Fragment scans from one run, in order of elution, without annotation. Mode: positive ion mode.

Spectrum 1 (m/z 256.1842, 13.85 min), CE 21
mass/charge	RelativeIntensity (%)
125.1073	1
194.0092	5
256.1839	100

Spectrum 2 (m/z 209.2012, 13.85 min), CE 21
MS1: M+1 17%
mass/charge	RelativeIntensity (%)
149.0235	4
209.2012	100

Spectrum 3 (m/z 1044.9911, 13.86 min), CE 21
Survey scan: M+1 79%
mass/charge	RelativeIntensity (%)
156.0810	5
282.1628	5
352.1821	4
399.3693	4
404.1606	4
595.9905	5
624.8517	5
1044.9922	100

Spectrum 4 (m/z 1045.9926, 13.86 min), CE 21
mass/charge	RelativeIntensity (%)
198.9542	7
249.2787	7
324.8650	7
425.8088	7
440.9031	8
712.6345	7
966.2610	7
1045.9949	100

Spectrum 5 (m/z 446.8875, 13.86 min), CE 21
mass/charge	RelativeIntensity (%)
71.0854	34
86.9924	29
149.0235	58
174.9380	100
238.7712	31
316.1359	31
382.9442	37

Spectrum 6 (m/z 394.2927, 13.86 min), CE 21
mass/charge	RelativeIntensity (%)
64.9774	55
69.9392	50
106.0546	49
151.0278	67
209.1174	100
269.8883	46
374.1079	62

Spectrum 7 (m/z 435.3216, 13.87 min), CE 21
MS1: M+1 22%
mass/charge	RelativeIntensity (%)
76.0214	44
111.9210	36
189.0417	36
317.1958	35
380.1970	37
435.3263	100

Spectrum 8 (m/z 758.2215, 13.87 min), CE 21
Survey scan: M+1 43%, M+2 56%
mass/charge	RelativeIntensity (%)
149.0449	8
221.0847	7
281.0515	13
299.0620	25
341.0179	11
355.0694	11
359.0296	13
415.0365	13
503.1075	10
758.2209	100

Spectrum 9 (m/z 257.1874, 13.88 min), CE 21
mass/charge	RelativeIntensity (%)
69.0648	1
146.1231	1
195.0128	3
196.0054	2
257.1875	100

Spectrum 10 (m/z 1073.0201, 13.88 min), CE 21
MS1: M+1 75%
mass/charge	RelativeIntensity (%)
227.9224	22
236.2475	24
543.6711	22
685.4349	100
737.0839	28

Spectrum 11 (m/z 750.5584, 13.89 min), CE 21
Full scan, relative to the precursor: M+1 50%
mass/charge	RelativeIntensity (%)
88.1120	100
750.5579	57

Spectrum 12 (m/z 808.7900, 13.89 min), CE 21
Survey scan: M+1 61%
mass/charge	RelativeIntensity (%)
93.0326	87
112.0206	84
135.1841	95
393.6000	100

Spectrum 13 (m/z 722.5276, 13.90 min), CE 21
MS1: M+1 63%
mass/charge	RelativeIntensity (%)
278.0264	2
306.7020	3
471.1504	2
495.2661	10
525.9847	2
551.3284	22
607.3911	30
647.0823	2
663.4529	31
722.5272	100

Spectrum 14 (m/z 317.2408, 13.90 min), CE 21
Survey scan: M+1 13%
mass/charge	RelativeIntensity (%)
100.9377	13
102.1276	100
129.9912	14
185.9358	12
211.9258	13
261.0159	15

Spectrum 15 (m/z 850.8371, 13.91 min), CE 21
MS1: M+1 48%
mass/charge	RelativeIntensity (%)
102.1277	100
218.9580	11
353.6874	10
485.8232	11
577.5160	13
653.2318	12

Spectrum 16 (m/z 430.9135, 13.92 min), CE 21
mass/charge	RelativeIntensity (%)
60.0809	7
64.9775	10
158.9640	100
430.9161	17

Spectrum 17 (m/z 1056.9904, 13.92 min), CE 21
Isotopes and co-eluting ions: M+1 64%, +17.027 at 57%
mass/charge	RelativeIntensity (%)
115.0065	5
124.9772	6
135.8513	5
154.9051	6
216.8338	6
326.3696	6
525.6030	6
1056.9891	100

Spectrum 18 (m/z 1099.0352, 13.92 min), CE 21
mass/charge	RelativeIntensity (%)
122.8612	80
409.9017	86
513.4764	95
606.2688	92
952.6102	100
1097.2245	95

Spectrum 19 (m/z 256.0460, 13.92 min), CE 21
mass/charge	RelativeIntensity (%)
125.1074	9
194.0092	64
256.0460	100

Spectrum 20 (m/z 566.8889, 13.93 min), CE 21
mass/charge	RelativeIntensity (%)
158.9642	69
203.0854	100
283.2821	47
300.3084	31
309.3263	33
310.3091	32
311.3144	42
327.3372	35
328.3398	48
430.9144	41

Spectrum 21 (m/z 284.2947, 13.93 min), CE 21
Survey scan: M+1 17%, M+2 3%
mass/charge	RelativeIntensity (%)
284.0560	1
284.2947	100

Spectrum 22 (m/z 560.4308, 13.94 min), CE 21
mass/charge	RelativeIntensity (%)
66.0340	27
78.9081	31
158.9640	100
170.1540	62
194.1387	26
303.0256	31
304.0660	37
366.2054	26

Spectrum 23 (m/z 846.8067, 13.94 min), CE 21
mass/charge	RelativeIntensity (%)
112.0951	93
324.7346	100
418.2560	91
436.8389	92
544.8430	98

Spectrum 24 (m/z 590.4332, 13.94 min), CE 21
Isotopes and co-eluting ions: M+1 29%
mass/charge	RelativeIntensity (%)
102.1277	100
108.9855	23
121.8331	20
208.1375	18
474.5641	20
581.1600	20
590.4298	40

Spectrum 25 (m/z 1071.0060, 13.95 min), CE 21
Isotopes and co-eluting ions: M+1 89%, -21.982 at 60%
mass/charge	RelativeIntensity (%)
148.8707	19
151.9170	19
557.4764	23
784.8550	18
817.3116	18
1070.9994	100

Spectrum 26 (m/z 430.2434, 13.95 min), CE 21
mass/charge	RelativeIntensity (%)
56.9664	4
60.0808	19
64.9774	15
158.9640	100
235.9287	4
430.2427	69

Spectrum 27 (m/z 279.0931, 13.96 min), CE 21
mass/charge	RelativeIntensity (%)
57.0699	4
71.0855	8
149.0232	100
167.0338	35
279.0933	15

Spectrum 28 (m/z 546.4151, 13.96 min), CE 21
mass/charge	RelativeIntensity (%)
107.9932	60
156.1388	100
170.1411	52
255.7631	43
359.8984	46

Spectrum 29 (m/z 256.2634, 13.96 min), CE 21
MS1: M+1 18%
mass/charge	RelativeIntensity (%)
194.0092	5
256.2632	100

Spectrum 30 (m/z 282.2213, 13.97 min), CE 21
mass/charge	RelativeIntensity (%)
75.9534	4
92.8580	4
148.9330	3
167.8340	3
282.2216	100

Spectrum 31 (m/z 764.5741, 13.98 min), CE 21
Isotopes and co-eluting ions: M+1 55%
mass/charge	RelativeIntensity (%)
102.1276	100
764.5735	35

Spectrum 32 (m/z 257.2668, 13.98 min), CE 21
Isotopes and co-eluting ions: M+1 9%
mass/charge	RelativeIntensity (%)
142.0721	1
148.8193	1
195.0127	2
196.0047	2
246.8079	1
257.2670	100

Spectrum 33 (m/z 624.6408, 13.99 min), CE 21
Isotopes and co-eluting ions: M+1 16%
mass/charge	RelativeIntensity (%)
88.1120	100
221.0846	9
239.0957	8
281.2952	9
299.3058	9
397.8521	7
513.2574	8
537.5328	13
565.5646	27
624.6336	56

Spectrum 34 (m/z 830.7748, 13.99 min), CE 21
mass/charge	RelativeIntensity (%)
94.9612	6
168.1751	6
200.1265	6
312.2282	6
369.3513	100
445.7063	6
624.2988	6
793.1437	6
794.7671	7
830.7742	20

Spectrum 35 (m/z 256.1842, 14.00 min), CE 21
mass/charge	RelativeIntensity (%)
88.0756	1
194.0093	5
256.1840	100

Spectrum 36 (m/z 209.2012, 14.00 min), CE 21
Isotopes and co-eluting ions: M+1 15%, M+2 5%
mass/charge	RelativeIntensity (%)
149.0232	4
209.2010	100

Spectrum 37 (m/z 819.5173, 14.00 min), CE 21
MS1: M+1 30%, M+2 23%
mass/charge	RelativeIntensity (%)
156.1746	100
183.8581	55
195.8889	67
331.9734	64
429.3796	66
440.0838	58
572.0380	73

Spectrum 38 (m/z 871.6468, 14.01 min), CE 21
mass/charge	RelativeIntensity (%)
202.0655	19
209.2009	100
417.9386	14
441.1385	13
445.2956	11
640.4504	15
681.2026	12
735.5233	12
854.4019	12

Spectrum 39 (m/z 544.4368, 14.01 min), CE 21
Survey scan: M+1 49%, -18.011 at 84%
mass/charge	RelativeIntensity (%)
58.0782	45
64.9773	48
188.8486	43
224.0195	44
227.0836	100
259.9448	41
271.7679	54
513.8329	47

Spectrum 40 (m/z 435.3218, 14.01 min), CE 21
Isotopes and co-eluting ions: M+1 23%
mass/charge	RelativeIntensity (%)
51.0071	28
64.9423	30
73.0327	29
86.9701	29
125.9415	29
154.0721	28
351.8341	30
435.3268	100

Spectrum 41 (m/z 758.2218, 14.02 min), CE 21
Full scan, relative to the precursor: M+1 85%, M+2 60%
mass/charge	RelativeIntensity (%)
149.0448	11
221.0844	10
281.0509	17
299.0614	32
355.0699	10
359.0282	17
415.0357	11
429.0882	13
503.1067	12
758.2211	100

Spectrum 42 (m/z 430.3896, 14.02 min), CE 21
mass/charge	RelativeIntensity (%)
60.0808	10
64.9775	8
98.9841	4
158.9640	100
311.2953	4
430.3896	11

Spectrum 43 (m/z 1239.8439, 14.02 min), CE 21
mass/charge	RelativeIntensity (%)
221.0843	53
225.0435	27
239.0945	28
281.0514	33
299.0619	46
355.0700	100
356.0710	43
357.0676	35
429.0891	45
430.0889	29

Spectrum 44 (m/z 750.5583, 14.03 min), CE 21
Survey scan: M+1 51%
mass/charge	RelativeIntensity (%)
88.1120	100
750.5582	62

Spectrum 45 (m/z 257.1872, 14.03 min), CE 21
mass/charge	RelativeIntensity (%)
77.9271	1
123.8805	1
139.0831	1
194.0091	1
195.0120	3
257.1875	100

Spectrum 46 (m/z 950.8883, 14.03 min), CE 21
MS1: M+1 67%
mass/charge	RelativeIntensity (%)
134.1414	18
262.2856	17
314.7605	21
536.2924	21
649.5916	85
651.6036	100
950.8906	57

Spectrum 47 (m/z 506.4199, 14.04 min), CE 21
mass/charge	RelativeIntensity (%)
103.8942	61
108.8689	62
116.1072	100
215.1094	60
295.7380	58
368.8445	71
377.7988	65
396.6715	58

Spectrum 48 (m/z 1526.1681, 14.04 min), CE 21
mass/charge	RelativeIntensity (%)
154.1350	82
157.4141	90
202.3590	87
212.7590	91
223.4152	90
348.8293	83
702.1004	87
848.1683	85
853.0712	100
1421.9293	90

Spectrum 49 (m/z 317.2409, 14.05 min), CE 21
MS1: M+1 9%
mass/charge	RelativeIntensity (%)
76.9396	10
86.0091	9
102.1277	100
176.2059	10
314.1859	11

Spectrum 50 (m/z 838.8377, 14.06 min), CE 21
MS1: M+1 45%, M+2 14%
mass/charge	RelativeIntensity (%)
102.1278	100
152.0666	7
158.9642	17
279.8974	7
280.7381	7
280.7567	7
333.8558	8
362.9244	7
414.9485	7
430.9147	13

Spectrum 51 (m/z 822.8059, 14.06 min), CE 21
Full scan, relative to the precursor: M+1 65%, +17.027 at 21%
mass/charge	RelativeIntensity (%)
103.9455	20
123.1473	25
136.8261	21
153.0357	22
271.9095	22
384.1339	20
479.0605	21
618.2094	21
632.4402	20
822.8066	100

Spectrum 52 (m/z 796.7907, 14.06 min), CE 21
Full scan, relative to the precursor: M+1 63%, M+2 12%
mass/charge	RelativeIntensity (%)
90.4429	90
106.4168	94
163.6519	100
217.5915	87
272.6411	96
672.4318	94

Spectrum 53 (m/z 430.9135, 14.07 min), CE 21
mass/charge	RelativeIntensity (%)
60.0807	8
64.9775	9
158.9640	100
430.9159	14

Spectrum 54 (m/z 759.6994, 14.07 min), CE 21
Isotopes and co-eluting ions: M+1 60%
mass/charge	RelativeIntensity (%)
149.0450	4
184.0735	5
281.0508	5
299.0616	9
300.0630	5
359.0289	4
391.3545	7
429.0880	4
430.0886	4
759.6987	100

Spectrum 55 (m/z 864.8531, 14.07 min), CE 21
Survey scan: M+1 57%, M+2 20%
mass/charge	RelativeIntensity (%)
102.1277	100

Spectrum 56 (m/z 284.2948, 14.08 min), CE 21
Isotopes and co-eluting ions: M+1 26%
mass/charge	RelativeIntensity (%)
284.0551	2
284.2946	100

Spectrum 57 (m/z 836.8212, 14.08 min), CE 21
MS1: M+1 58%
mass/charge	RelativeIntensity (%)
156.1377	28
245.9167	32
411.8594	26
441.1602	28
497.4568	26
543.1657	30
609.7697	26
640.5387	26
793.3704	30
836.8201	100

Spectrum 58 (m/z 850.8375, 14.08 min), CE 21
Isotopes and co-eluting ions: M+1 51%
mass/charge	RelativeIntensity (%)
156.1393	33
321.6721	35
436.7881	33
564.4864	38
575.8642	42
604.1962	34
850.8436	100

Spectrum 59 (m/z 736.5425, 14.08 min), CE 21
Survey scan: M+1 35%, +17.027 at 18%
mass/charge	RelativeIntensity (%)
98.1099	4
185.0382	3
198.9173	3
392.2657	3
495.2647	5
546.0785	4
551.3287	7
607.3922	8
663.4540	10
736.5416	100

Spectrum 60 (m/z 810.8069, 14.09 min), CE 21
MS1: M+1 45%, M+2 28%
mass/charge	RelativeIntensity (%)
278.6959	95
286.7836	92
523.1575	100
539.0043	92
668.6945	100

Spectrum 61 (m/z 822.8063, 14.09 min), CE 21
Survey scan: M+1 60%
mass/charge	RelativeIntensity (%)
88.1121	100
192.9057	18
450.8125	16
519.3558	17
533.5468	20
543.6855	17
551.5047	26

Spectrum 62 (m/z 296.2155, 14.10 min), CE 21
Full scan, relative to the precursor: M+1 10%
mass/charge	RelativeIntensity (%)
125.1073	21
207.1856	45
296.2156	100

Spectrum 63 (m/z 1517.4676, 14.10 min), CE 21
mass/charge	RelativeIntensity (%)
266.7738	4
343.1266	4
369.3515	100
370.3543	41
561.0981	5
780.7587	14
781.7629	9
788.4695	5
1197.3789	5
1239.1664	5

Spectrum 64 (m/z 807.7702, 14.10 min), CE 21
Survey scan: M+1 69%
mass/charge	RelativeIntensity (%)
111.9393	98
380.6988	91
383.2451	83
454.1774	87
501.2370	93
724.7950	77
801.7164	100

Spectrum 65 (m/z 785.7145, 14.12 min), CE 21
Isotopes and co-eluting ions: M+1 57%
mass/charge	RelativeIntensity (%)
158.9637	38
184.0733	54
289.7802	24
301.7462	23
417.3716	45
418.3738	100
419.3767	50
422.3909	25
519.0966	26
688.7246	24

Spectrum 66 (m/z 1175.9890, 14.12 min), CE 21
mass/charge	RelativeIntensity (%)
413.2661	100

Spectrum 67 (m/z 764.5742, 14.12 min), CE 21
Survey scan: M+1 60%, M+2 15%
mass/charge	RelativeIntensity (%)
102.1276	100
764.5738	32

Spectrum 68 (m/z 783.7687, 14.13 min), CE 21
mass/charge	RelativeIntensity (%)
102.1277	66
117.8498	35
369.3517	63
370.3546	100
371.3594	86
424.0161	35
623.2429	38
647.8112	36
675.9799	37

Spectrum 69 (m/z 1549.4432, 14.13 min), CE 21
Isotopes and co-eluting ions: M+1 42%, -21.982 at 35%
mass/charge	RelativeIntensity (%)
297.4254	4
417.3709	11
418.3762	5
785.6255	7
785.7142	100
785.8060	6
786.7170	94
787.7200	11
1549.4474	12

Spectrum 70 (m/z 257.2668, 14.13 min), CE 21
mass/charge	RelativeIntensity (%)
122.9874	1
161.0979	1
195.0129	3
196.0056	1
257.2668	100

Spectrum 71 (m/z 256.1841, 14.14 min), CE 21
mass/charge	RelativeIntensity (%)
125.1073	1
157.0796	1
194.0092	5
256.1841	100

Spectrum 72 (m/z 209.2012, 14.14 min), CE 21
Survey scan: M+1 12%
mass/charge	RelativeIntensity (%)
149.0233	4
167.0342	1
209.2010	100

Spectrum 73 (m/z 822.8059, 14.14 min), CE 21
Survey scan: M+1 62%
mass/charge	RelativeIntensity (%)
88.1123	83
104.9010	100
119.8605	91
146.9958	97
176.1188	84
200.0009	100
684.6189	87

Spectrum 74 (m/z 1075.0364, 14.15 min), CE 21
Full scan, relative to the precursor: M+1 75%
mass/charge	RelativeIntensity (%)
379.0493	6
397.7164	5
685.4366	17
709.9036	5
827.2344	6
946.5348	5
1070.7153	5
1075.0363	100

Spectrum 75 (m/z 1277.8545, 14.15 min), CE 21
mass/charge	RelativeIntensity (%)
221.0844	21
225.0433	13
281.0515	22
299.0615	21
355.0699	42
356.0712	12
359.0281	9
429.0886	15
1090.7853	7
1277.8556	100

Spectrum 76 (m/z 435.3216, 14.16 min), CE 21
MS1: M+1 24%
mass/charge	RelativeIntensity (%)
108.8928	32
139.9936	31
166.0983	31
307.9219	30
375.0589	30
403.2850	30
435.3250	100

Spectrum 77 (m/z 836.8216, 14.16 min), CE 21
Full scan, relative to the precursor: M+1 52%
mass/charge	RelativeIntensity (%)
109.9927	58
148.1325	57
158.9644	100
179.1773	53
430.9154	56

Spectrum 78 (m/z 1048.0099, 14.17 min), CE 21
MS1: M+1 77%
mass/charge	RelativeIntensity (%)
124.9659	78
270.2368	90
618.3666	88
624.8431	100
708.5114	80
750.0350	73

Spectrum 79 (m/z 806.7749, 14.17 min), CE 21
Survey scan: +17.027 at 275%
mass/charge	RelativeIntensity (%)
105.0701	5
116.9504	4
155.1931	4
226.7966	5
369.3518	100
369.3808	7
390.2809	4
414.2689	4
415.2748	5
619.1342	6

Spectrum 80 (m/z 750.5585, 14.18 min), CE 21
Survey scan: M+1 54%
mass/charge	RelativeIntensity (%)
88.1121	100
750.5587	60

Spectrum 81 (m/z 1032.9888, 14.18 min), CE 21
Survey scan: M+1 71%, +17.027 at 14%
mass/charge	RelativeIntensity (%)
359.2619	3
387.4601	3
1032.9890	100

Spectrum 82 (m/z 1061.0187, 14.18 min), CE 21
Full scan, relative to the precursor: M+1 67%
mass/charge	RelativeIntensity (%)
215.8387	7
224.1727	6
267.7945	7
329.9905	7
617.3434	7
662.1420	7
838.1398	8
1061.0178	100

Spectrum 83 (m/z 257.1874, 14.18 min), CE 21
mass/charge	RelativeIntensity (%)
104.1097	1
126.1615	1
143.1432	1
169.0439	1
175.1098	1
195.0129	3
257.1875	100

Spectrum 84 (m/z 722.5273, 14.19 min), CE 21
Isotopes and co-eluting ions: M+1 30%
mass/charge	RelativeIntensity (%)
104.0622	2
163.0362	3
364.9846	2
495.2658	10
551.3283	21
607.3909	28
608.2704	2
663.4532	34
722.5264	100

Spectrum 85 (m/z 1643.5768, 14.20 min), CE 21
mass/charge	RelativeIntensity (%)
204.5998	92
234.6499	98
360.4155	89
418.9154	95
600.2314	88
853.7551	92
1111.2146	100
1246.7438	95
1544.5002	91
1639.5613	97

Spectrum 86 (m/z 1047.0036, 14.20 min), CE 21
mass/charge	RelativeIntensity (%)
233.8324	8
351.9215	9
352.3500	9
457.9538	8
852.7822	8
856.8181	8
1047.0037	100

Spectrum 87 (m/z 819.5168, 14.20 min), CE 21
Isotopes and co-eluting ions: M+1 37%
mass/charge	RelativeIntensity (%)
155.1907	60
156.1745	100
257.9681	54
352.3214	63
429.2360	68
430.4687	60
522.0928	66
676.5399	56
734.1605	67

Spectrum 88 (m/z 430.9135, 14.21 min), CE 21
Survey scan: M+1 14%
mass/charge	RelativeIntensity (%)
60.0809	7
64.9775	10
158.9641	100
311.2934	4
430.9150	16

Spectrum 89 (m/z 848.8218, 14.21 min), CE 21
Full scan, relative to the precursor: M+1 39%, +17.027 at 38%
mass/charge	RelativeIntensity (%)
138.0800	37
177.0146	43
186.1850	100
273.8958	39
822.5298	44

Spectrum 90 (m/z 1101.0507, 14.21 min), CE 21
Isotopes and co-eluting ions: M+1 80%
mass/charge	RelativeIntensity (%)
141.1182	7
202.0888	13
566.7144	7
897.5505	8
1086.3358	7
1101.0502	100

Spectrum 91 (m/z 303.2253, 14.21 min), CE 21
mass/charge	RelativeIntensity (%)
79.9564	7
102.1276	100
179.0914	7

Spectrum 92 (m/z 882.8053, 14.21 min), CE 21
mass/charge	RelativeIntensity (%)
104.0919	13
117.8504	12
140.8138	12
369.3528	100
370.3546	82
372.2655	13
413.2651	12
516.7023	13
576.6935	12
729.5941	13

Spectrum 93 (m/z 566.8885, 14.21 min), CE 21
mass/charge	RelativeIntensity (%)
158.9641	100
282.2791	54
283.2819	53
299.3055	69
300.3091	62
309.3262	64
310.3091	50
311.3141	69
327.3369	50
430.9146	52

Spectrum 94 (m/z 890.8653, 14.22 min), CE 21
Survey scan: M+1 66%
mass/charge	RelativeIntensity (%)
95.8903	14
102.1276	100
108.8666	15
160.1886	15
167.9646	14
542.9411	15
606.6177	21
650.3778	19
673.9398	20

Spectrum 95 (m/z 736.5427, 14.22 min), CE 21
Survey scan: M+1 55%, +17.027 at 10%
mass/charge	RelativeIntensity (%)
78.9152	3
191.8848	3
200.8891	3
272.0935	3
495.2634	4
551.3271	9
585.0451	3
607.3884	5
663.4517	13
736.5416	100

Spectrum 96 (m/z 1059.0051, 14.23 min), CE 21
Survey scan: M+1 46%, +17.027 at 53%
mass/charge	RelativeIntensity (%)
129.0353	4
194.9259	5
203.0850	27
329.6927	5
335.1576	5
474.9413	5
480.7646	4
1059.0031	100

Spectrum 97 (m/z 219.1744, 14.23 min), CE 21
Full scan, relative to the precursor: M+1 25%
mass/charge	RelativeIntensity (%)
58.0168	2
58.0256	2
81.0097	2
82.0788	2
202.0597	2
219.1743	100

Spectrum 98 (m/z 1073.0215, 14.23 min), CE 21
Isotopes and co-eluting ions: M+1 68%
mass/charge	RelativeIntensity (%)
200.1044	9
400.8911	11
453.1023	11
550.7778	8
896.1085	10
1073.0198	100

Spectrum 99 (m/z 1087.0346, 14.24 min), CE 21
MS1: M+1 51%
mass/charge	RelativeIntensity (%)
147.0975	14
236.8773	17
278.7822	14
521.7081	15
648.2645	16
659.9279	14
965.9479	17
1087.0367	100

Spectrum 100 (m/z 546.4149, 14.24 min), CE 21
mass/charge	RelativeIntensity (%)
72.9514	58
135.9576	65
156.1381	100
196.0752	59
267.8424	55
294.2474	59
312.1216	61
390.3214	79
448.4425	64
487.1623	61

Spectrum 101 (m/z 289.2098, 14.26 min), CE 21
mass/charge	RelativeIntensity (%)
60.9104	11
88.1121	100
113.1083	10
129.1736	11
202.0666	15

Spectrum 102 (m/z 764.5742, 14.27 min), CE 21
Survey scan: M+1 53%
mass/charge	RelativeIntensity (%)
102.1276	100
764.5736	40

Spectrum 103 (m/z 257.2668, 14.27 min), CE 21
mass/charge	RelativeIntensity (%)
61.9143	1
96.0172	1
184.9103	1
195.0128	3
257.2668	100

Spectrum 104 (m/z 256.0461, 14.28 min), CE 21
mass/charge	RelativeIntensity (%)
125.1073	8
157.0792	6
194.0091	54
256.0459	100

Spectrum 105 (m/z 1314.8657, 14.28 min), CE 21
mass/charge	RelativeIntensity (%)
221.0845	33
239.0946	17
281.0517	13
299.0618	19
355.0702	54
356.0709	19
429.0886	25
430.0898	13
1019.1026	12
1314.8606	100

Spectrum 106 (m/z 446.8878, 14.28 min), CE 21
mass/charge	RelativeIntensity (%)
100.9164	30
116.1523	33
149.0871	32
174.9380	100
445.1319	33

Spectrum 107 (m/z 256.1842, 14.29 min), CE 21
mass/charge	RelativeIntensity (%)
125.1072	1
157.0792	1
194.0093	5
256.1840	100

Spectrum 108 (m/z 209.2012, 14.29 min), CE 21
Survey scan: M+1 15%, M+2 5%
mass/charge	RelativeIntensity (%)
149.0233	5
167.0335	1
209.2010	100

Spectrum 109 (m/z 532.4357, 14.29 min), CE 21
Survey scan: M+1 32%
mass/charge	RelativeIntensity (%)
70.7231	29
80.2668	30
98.1546	32
122.5383	30
142.1224	100
162.6780	31
227.3827	29
227.6542	31
246.6034	36
478.2292	33

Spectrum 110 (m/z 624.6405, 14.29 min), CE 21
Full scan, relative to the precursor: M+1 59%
mass/charge	RelativeIntensity (%)
80.9480	9
88.1121	100
190.2104	6
221.0839	11
282.2812	6
295.1033	11
347.7594	6
565.5683	23
624.6357	42

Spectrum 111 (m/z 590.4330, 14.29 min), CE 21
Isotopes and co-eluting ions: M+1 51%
mass/charge	RelativeIntensity (%)
63.0749	12
75.0342	12
88.0705	12
102.1278	100
124.8936	13
145.0802	11
165.0394	13
254.9585	13
480.1414	16
590.4324	35

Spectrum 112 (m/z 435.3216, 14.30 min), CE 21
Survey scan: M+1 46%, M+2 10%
mass/charge	RelativeIntensity (%)
162.9704	21
214.0511	23
291.7448	24
435.3254	100

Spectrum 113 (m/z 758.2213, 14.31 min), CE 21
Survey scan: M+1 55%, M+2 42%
mass/charge	RelativeIntensity (%)
149.0448	7
281.0511	10
299.0619	27
341.0174	9
355.0692	15
359.0277	11
415.0361	14
429.0895	14
503.1068	9
758.2214	100

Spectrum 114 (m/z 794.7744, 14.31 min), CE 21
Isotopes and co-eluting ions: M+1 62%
mass/charge	RelativeIntensity (%)
132.1387	16
164.0942	9
169.0900	8
249.8827	8
335.3081	9
369.3517	100

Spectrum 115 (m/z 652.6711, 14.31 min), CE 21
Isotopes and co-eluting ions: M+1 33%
mass/charge	RelativeIntensity (%)
88.1121	100
107.9670	7
127.1343	6
155.8286	7
204.8390	7
354.9684	6
473.1180	6
652.6697	37

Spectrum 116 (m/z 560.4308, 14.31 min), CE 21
mass/charge	RelativeIntensity (%)
64.9774	68
69.9364	50
69.9465	45
76.9571	47
158.9642	53
170.1539	100
381.7889	48

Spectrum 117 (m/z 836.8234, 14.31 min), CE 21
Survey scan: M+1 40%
mass/charge	RelativeIntensity (%)
144.8099	82
195.2431	85
717.1937	100

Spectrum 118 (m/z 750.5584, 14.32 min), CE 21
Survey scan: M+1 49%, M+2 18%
mass/charge	RelativeIntensity (%)
88.1120	100
750.5583	62

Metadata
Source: Homo sapiens; human cytomegalovirus
Instrument: Thermo Orbitrap Exploris 240
Sample: time: 72 hours post infection; strain: primary human foreskin fibroblasts (HFF); method: positive mode, reversed phase C18; treatment: HCMV infection with vehicle (water); material: cultured primary fibroblast cells; dna synthesis inhibtor: H20 Time
Project: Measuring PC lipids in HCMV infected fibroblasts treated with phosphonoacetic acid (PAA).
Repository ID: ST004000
